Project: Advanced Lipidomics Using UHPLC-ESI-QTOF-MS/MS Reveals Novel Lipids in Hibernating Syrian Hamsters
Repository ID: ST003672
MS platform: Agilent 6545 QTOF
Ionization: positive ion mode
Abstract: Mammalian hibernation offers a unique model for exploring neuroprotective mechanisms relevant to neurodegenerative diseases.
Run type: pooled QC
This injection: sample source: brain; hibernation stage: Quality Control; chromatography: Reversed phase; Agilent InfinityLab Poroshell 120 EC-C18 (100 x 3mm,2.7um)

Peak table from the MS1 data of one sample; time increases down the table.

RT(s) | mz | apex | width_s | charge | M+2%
693 | 1592.239 | 5.0e3 | 5 | 1 | 47
693 | 1628.159 | 4.5e3 | 5 | 1 | 58
693 | 720.554 | 4.1e3 | 6 | - | -
693 | 1219.880 | 3.1e3 | 5 | - | -
693 | 862.700 | 2.8e3 | 9 | 1 | -
693 | 800.109 | 2.7e3 | 5 | 2 | -
693 | 1598.706 | 2.4e3 | 4 | 1 | -
693 | 1614.177 | 2.2e3 | 5 | 1 | -
693 | 828.691 | 2.1e3 | 5 | 1 | -
693 | 1220.381 | 1.8e3 | 4 | - | -
693 | 908.591 | 1.5e3 | 9 | 1 | -
693 | 825.577 | 1.4e3 | 6 | 2 | -
693 | 575.502 | 1.1e3 | 11 | - | -
694 | 568.335 | 7.4e3 | 13 | 1 | -
694 | 840.568 | 7.3e3 | 18 | 1 | 40
694 | 614.548 | 4.5e3 | 8 | 1 | -
694 | 610.540 | 4.3e3 | 7 | 1 | -
694 | 974.603 | 1.9e3 | 9 | - | -
694 | 628.356 | 1.5e3 | 12 | - | -
694 | 922.554 | 1.3e3 | 5 | - | -
694 | 834.539 | 1.1e3 | 5 | - | -
694 | 904.573 | 9.8e2 | 6 | 2 | -
695 | 868.558 | 4.3e3 | 9 | - | -
695 | 1217.912 | 2.5e3 | 4 | - | -
695 | 615.490 | 2.5e3 | 17 | - | -
695 | 1624.220 | 2.4e3 | 4 | 1 | -
695 | 946.575 | 8.5e2 | 9 | - | -
695 | 1654.185 | 8.4e2 | 4 | - | -
695 | 998.546 | 8.2e2 | 7 | - | -
696 | 852.588 | 5.7e3 | 7 | 1 | 27
696 | 824.109 | 5.4e3 | 5 | 2 | -
696 | 918.605 | 3.6e3 | 11 | 1 | -
696 | 758.611 | 3.0e3 | 7 | - | -
696 | 921.591 | 1.7e3 | 6 | - | -
697 | 758.222 | 7.4e3 | 5 | - | -
697 | 833.652 | 7.4e3 | 7 | - | -
697 | 799.248 | 6.7e3 | 5 | 1 | 60
697 | 759.222 | 5.9e3 | 4 | 1 | 39
697 | 676.635 | 4.5e3 | 6 | 1 | -
697 | 1534.177 | 3.9e3 | 5 | 1 | 53
